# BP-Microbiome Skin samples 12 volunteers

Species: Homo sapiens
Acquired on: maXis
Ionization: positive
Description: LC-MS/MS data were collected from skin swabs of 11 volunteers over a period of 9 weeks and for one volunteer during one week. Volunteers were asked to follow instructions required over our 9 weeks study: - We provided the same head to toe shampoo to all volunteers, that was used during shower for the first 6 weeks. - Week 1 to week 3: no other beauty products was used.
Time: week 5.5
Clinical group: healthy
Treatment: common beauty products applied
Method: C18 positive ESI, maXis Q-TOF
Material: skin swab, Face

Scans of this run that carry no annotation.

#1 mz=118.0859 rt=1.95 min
Peak m/z     Abund
-------------------------
107.137      21
118.089      100

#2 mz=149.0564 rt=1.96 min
Peak m/z     Abund
-------------------------
131.976      100
132.003      98
149.060      88

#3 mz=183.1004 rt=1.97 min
Peak m/z     Abund
-------------------------
86.102       25
97.970       16
99.046       26
101.057      11
113.964      36
125.034      13
126.971      12
127.074      13
131.973      26
141.957      54
142.029      5
149.096      12
157.167      20
159.969      100
160.971      21
161.976      17
165.092      15
166.092      12
177.980      18
183.098      63

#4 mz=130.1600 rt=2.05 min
Peak m/z     Abund
-------------------------
91.035       74
108.019      100
110.977      78
113.058      48
119.011      93
130.160      91

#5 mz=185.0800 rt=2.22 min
Peak m/z     Abund
-------------------------
84.967       17
102.968      21
116.974      35
118.969      36
124.084      39
125.998      10
139.038      27
143.990      14
148.049      34
153.051      60
154.060      28
157.142      19
160.974      22
163.963      20
167.104      32
185.078      100

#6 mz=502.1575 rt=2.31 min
Peak m/z     Abund
-------------------------
137.060      27
181.110      45
183.039      64
202.095      43
223.017      29
241.142      39
241.939      18
247.143      33
267.243      40
268.131      65
274.971      77
283.157      46
291.083      35
319.658      6
339.219      39
359.908      57
361.971      38
369.124      57
378.966      49
385.136      45
386.945      41
398.114      47
403.287      65
416.017      55
443.091      48
443.192      35
452.853      24
462.019      43
487.267      49
500.587      72
502.162      100

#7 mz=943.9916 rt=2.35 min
Peak m/z     Abund
-------------------------
154.059      9
261.143      24
283.117      25
323.129      33
355.034      20
367.102      17
369.120      23
372.960      18
449.058      4
457.135      20
480.484      10
496.224      18
501.167      24
502.167      17
505.885      24
528.584      27
531.179      22
553.104      19
597.025      20
601.224      21
636.275      9
661.073      8
703.159      18
710.103      14
725.147      22
771.363      17
781.172      15
785.022      9
789.021      8
795.024      28
834.991      13
841.114      13
860.166      13
862.377      17
926.076      20
943.995      100

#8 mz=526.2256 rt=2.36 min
Peak m/z     Abund
-------------------------
99.056       39
185.081      43
211.075      67
212.075      21
214.084      25
225.105      45
234.097      32
241.105      23
241.145      39
247.137      38
249.078      33
249.100      26
251.103      41
251.951      19
269.167      39
275.105      100
283.157      28
285.131      31
296.144      36
309.007      20
311.128      24
317.086      34
347.144      45
347.318      9
355.180      26
360.067      4
378.819      45
403.079      39
411.859      35
453.174      21
463.152      30
469.170      16
479.148      32
482.963      30
484.038      33

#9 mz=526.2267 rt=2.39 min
Peak m/z     Abund
-------------------------
140.069      31
167.070      32
173.150      27
181.046      29
181.070      37
187.074      36
195.100      100
212.078      47
213.105      25
225.073      26
227.094      25
232.094      25
235.069      32
236.082      30
237.100      20
239.084      22
239.992      29
246.091      26
247.074      32
251.107      21
252.102      19
253.092      31
275.104      20
293.117      46
293.162      38
294.133      30
305.005      30
307.043      27
307.116      20
309.836      26
311.132      38
312.141      41
331.227      28
347.147      59
348.149      20
509.222      27

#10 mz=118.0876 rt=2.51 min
Peak m/z     Abund
-------------------------
84.079       9
95.028       20
96.008       13
100.999      17
113.960      12
118.087      100

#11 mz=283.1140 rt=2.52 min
Peak m/z     Abund
-------------------------
115.077      22
188.070      30
191.023      21
209.075      12
223.097      21
247.130      35
247.243      22
263.184      26
265.106      24
265.141      25
267.039      26
267.191      32
267.308      8
277.091      25
281.137      22
283.113      100

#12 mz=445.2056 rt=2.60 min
Peak m/z     Abund
-------------------------
111.053      11
119.089      12
120.080      12
123.085      14
140.067      12
149.094      9
155.112      14
171.079      15
175.075      12
180.087      9
183.118      10
189.088      12
193.084      12
195.083      11
199.113      12
200.130      14
201.121      12
222.875      12
229.139      12
230.121      9
247.130      23
248.128      10
249.144      11
265.141      100
265.206      18
266.147      13
273.128      10
296.894      14
310.148      13
339.018      11
348.178      15
364.987      10
415.284      9
425.030      9
434.733      14
445.211      10

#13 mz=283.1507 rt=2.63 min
Peak m/z     Abund
-------------------------
118.097      25
119.091      24
129.074      62
135.119      25
137.130      29
167.109      31
168.110      38
180.109      24
181.046      34
187.117      25
231.135      27
235.111      14
239.149      40
262.079      32
267.185      31
281.127      34
281.150      9
283.149      100

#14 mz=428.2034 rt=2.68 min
Peak m/z     Abund
-------------------------
86.096       28
104.107      21
105.109      22
139.083      19
149.096      16
153.101      21
173.089      19
176.102      25
183.071      21
184.071      28
185.070      25
191.108      28
195.117      48
199.127      28
225.118      21
228.122      20
233.073      23
233.213      18
247.146      21
259.065      15
259.113      15
283.190      20
325.191      27
329.149      23
330.843      16
343.163      20
346.097      21
369.119      15
404.014      17
409.164      32
410.255      27
411.162      16
411.194      18
413.180      28
420.232      30
428.202      100

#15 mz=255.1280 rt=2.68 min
Peak m/z     Abund
-------------------------
89.060       43
99.039       37
153.136      28
156.184      45
163.073      12
210.169      26
219.127      25
234.058      28
237.216      36
238.872      28
239.143      100
239.179      22
244.118      44

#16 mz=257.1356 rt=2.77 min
Peak m/z     Abund
-------------------------
119.089      20
129.139      9
144.102      25
149.140      16
163.070      19
165.046      18
187.163      15
193.098      16
195.042      16
211.948      10
223.210      17
239.155      18
240.087      13
241.156      22
245.016      23
255.113      24
257.136      100

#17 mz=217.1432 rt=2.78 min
Peak m/z     Abund
-------------------------
127.112      67
141.068      82
159.079      43
161.109      81
165.085      62
171.139      61
174.074      79
186.973      8
187.953      58
194.055      100
194.964      67
200.105      76
208.096      61
217.140      62

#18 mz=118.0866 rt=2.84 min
Peak m/z     Abund
-------------------------
100.074      16
118.087      100

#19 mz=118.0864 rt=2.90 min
Peak m/z     Abund
-------------------------
113.962      19
118.086      100

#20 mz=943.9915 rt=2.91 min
Peak m/z     Abund
-------------------------
166.156      30
237.087      31
257.283      33
285.036      23
300.071      32
339.201      21
353.029      22
370.901      39
374.167      26
384.208      28
445.027      32
451.491      39
467.002      25
480.110      23
481.177      31
501.192      22
505.125      52
520.153      30
522.205      39
532.136      26
540.095      32
547.973      35
596.185      25
739.737      25
748.338      33
767.933      30
789.998      23
796.622      31
855.014      31
881.183      41
882.198      30
925.701      25
935.604      46
938.318      30
942.091      34
943.984      100

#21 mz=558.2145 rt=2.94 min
Peak m/z     Abund
-------------------------
107.048      20
176.055      19
181.051      100
187.778      21
193.092      23
198.085      37
230.090      14
231.111      22
245.106      16
247.112      22
269.827      22
285.107      24
286.993      20
291.038      27
295.150      36
309.077      20
315.178      21
319.082      17
325.083      22
327.137      10
329.121      16
341.097      18
343.110      24
345.099      26
350.959      16
351.178      19
359.094      16
395.212      28
397.036      33
451.449      9
454.928      31
473.153      29
489.235      7
523.127      23
540.113      18
556.208      21

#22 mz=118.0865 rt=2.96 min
Peak m/z     Abund
-------------------------
94.606       30
118.087      100

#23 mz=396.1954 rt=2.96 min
Peak m/z     Abund
-------------------------
104.062      34
151.074      22
158.996      29
160.993      31
163.082      29
166.087      34
175.115      35
190.093      20
203.123      100
207.143      45
213.912      27
231.116      61
242.905      26
253.104      28
259.136      22
263.161      28
265.158      27
282.194      54
287.051      23
287.148      35
312.097      32
323.937      34
330.139      20
335.175      27
339.216      44
348.167      24
376.215      20
394.307      29
396.195      23

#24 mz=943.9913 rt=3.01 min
Peak m/z     Abund
-------------------------
205.053      22
225.149      19
263.132      29
271.059      23
276.982      29
281.030      19
286.125      30
290.042      21
313.152      23
325.184      32
350.032      18
361.014      21
374.155      20
381.082      25
399.110      26
419.084      28
421.130      19
439.200      18
475.127      23
494.039      24
507.106      20
537.986      18
542.208      19
571.160      20
600.333      28
630.212      29
686.877      28
739.381      19
771.005      20
782.384      16
790.172      24
807.143      28
812.042      20
847.984      23
850.115      25
943.983      100

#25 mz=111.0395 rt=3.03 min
Peak m/z     Abund
-------------------------
88.025       95
97.028       76
99.012       100
99.043       20

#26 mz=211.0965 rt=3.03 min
Peak m/z     Abund
-------------------------
105.030      25
106.072      28
133.084      35
149.053      35
149.089      43
151.113      43
165.133      23
169.124      38
174.996      27
175.143      36
193.145      37
195.089      23
195.119      100

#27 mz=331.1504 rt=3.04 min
Peak m/z     Abund
-------------------------
105.034      32
109.101      32
111.082      46
121.099      38
129.053      53
137.065      34
149.063      100
156.082      38
169.052      53
181.047      35
184.087      25
189.110      35
190.867      27
207.105      31
211.078      40
223.133      47
231.117      45
236.088      28
247.171      28
258.087      37
259.104      36
261.153      29
267.130      40
268.017      26
277.115      29
277.154      53
279.174      49
288.943      18
295.190      30
298.166      17
301.119      35
312.231      28
313.092      24
313.180      25
329.160      30
329.251      24

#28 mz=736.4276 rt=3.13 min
Peak m/z     Abund
-------------------------
89.060       48
125.063      57
129.058      44
133.107      34
155.023      53
163.055      39
165.105      31
175.036      39
181.049      47
223.998      36
237.005      46
266.130      42
288.119      42
321.352      50
326.063      46
328.137      40
329.096      33
331.169      37
385.226      36
387.105      33
436.177      50
455.068      33
457.284      36
482.273      35
501.085      37
559.170      37
603.201      36
604.202      31
619.148      31
676.145      41
680.250      51
693.153      53
720.388      31
721.392      45
733.389      36
736.430      100

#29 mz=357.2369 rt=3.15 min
Peak m/z     Abund
-------------------------
87.043       24
89.063       23
97.033       16
133.086      25
138.170      24
144.083      28
167.066      23
167.108      21
171.102      27
177.111      19
181.046      22
197.035      22
217.119      22
221.141      25
226.035      26
232.039      23
235.102      27
242.038      23
242.995      16
243.157      27
285.110      30
295.126      19
312.329      24
315.181      16
318.685      28
321.202      22
323.147      26
329.041      17
331.060      21
340.161      19
340.206      100
340.286      18
340.715      51
341.750      28
348.728      21
355.204      18

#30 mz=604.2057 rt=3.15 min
Peak m/z     Abund
-------------------------
165.059      28
167.067      20
174.059      25
185.046      18
206.088      20
217.087      25
219.101      22
283.036      32
295.129      20
301.088      20
302.196      18
307.102      21
309.095      16
313.113      25
321.127      20
323.151      19
331.122      18
334.782      17
365.129      39
378.122      25
387.981      18
414.069      17
440.146      16
441.147      21
465.152      16
481.129      16
498.232      21
505.094      19
519.677      18
520.176      23
539.074      17
543.334      17
547.163      16
555.181      18
602.048      19
604.203      100

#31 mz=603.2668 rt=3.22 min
Peak m/z     Abund
-------------------------
128.064      45
139.038      32
156.077      36
166.085      40
167.070      31
180.084      34
193.087      42
201.124      34
202.081      37
205.116      29
245.072      32
251.160      33
263.078      53
267.175      39
280.124      42
310.099      45
315.146      40
322.954      29
337.114      36
345.218      28
347.126      29
389.189      38
401.146      30
415.098      30
415.165      100
416.180      44
433.172      31
440.146      34
455.161      28
465.046      32
477.413      43
499.245      34
510.743      38
531.151      32
552.211      36
601.420      28

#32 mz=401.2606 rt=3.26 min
Peak m/z     Abund
-------------------------
89.066       36
99.045       29
101.023      43
111.079      38
120.076      28
128.082      30
129.053      35
133.087      100
133.107      30
141.097      42
175.094      27
177.110      29
179.141      33
181.052      28
183.098      42
189.132      33
199.121      40
207.060      32
211.136      35
216.084      30
233.077      35
239.118      29
252.169      36
260.126      39
287.175      39
294.236      37
309.987      30
315.079      30
341.380      28
382.197      34
384.185      38
384.237      59
392.751      33
393.237      34
393.733      28
395.232      30

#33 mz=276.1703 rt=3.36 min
Peak m/z     Abund
-------------------------
94.068       50
138.135      33
139.108      63
150.130      40
159.034      41
162.102      39
175.117      44
187.131      34
188.147      32
203.131      50
217.157      42
232.183      100
243.153      17
247.077      38
257.242      34
258.081      54
261.243      43
276.168      93

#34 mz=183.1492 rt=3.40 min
Peak m/z     Abund
-------------------------
85.941       19
97.975       12
98.973       10
102.970      15
115.975      12
125.985      11
130.962      10
141.960      14
151.064      18
156.138      100
156.166      17
157.136      18
159.970      18
165.054      11
166.000      7
183.151      63

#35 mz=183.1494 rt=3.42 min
Peak m/z     Abund
-------------------------
83.052       30
97.969       88
113.969      100
126.103      52
137.048      49
137.095      48
141.969      44
156.140      94
159.995      43
160.968      39
181.059      61
183.153      90

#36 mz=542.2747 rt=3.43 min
Peak m/z     Abund
-------------------------
111.042      34
121.062      27
147.045      30
147.076      23
155.070      59
167.031      27
173.080      32
179.024      43
182.053      23
184.069      29
185.075      31
217.109      70
219.107      23
279.203      23
291.079      34
311.083      29
311.111      30
325.151      26
339.102      31
345.151      25
375.009      29
389.192      39
401.174      27
414.166      24
419.182      33
433.206      24
434.210      30
442.510      24
463.238      33
507.244      100
507.501      34
514.109      40
519.002      23
522.182      26
524.215      29
526.274      29

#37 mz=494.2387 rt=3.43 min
Peak m/z     Abund
-------------------------
125.100      75
134.092      80
139.038      80
157.082      54
175.078      85
175.122      57
183.103      57
210.137      83
217.078      54
239.167      67
271.095      52
279.144      74
280.088      52
282.128      67
297.141      57
305.064      99
307.092      100
309.892      74
311.146      83
315.153      64
323.176      70
342.880      58
374.217      51
403.012      52
433.180      87
439.233      65
440.192      59
442.983      57
449.256      58
457.204      55
459.319      75
463.097      51
475.148      64
491.101      51
492.013      52
494.245      51

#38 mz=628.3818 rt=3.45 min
Peak m/z     Abund
-------------------------
111.044      29
115.099      22
133.086      23
149.096      23
151.035      21
159.097      20
181.051      27
187.133      24
191.064      20
196.132      21
233.066      29
284.135      23
307.196      20
352.196      24
361.169      26
365.094      24
393.181      20
419.214      21
435.210      25
438.226      31
445.178      28
459.276      30
478.169      27
537.087      23
573.114      20
582.163      23
609.230      20
611.354      47
611.392      26
611.849      27
612.862      32
619.859      100
620.360      24
620.863      23
622.347      44
626.343      21

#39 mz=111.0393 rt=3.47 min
Peak m/z     Abund
-------------------------
79.018       96
85.984       40
86.939       50
87.004       100
97.031       47
99.012       52
99.076       33
99.136       37
101.982      29
106.917      20

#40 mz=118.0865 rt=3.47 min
Peak m/z     Abund
-------------------------
88.715       18
118.087      100
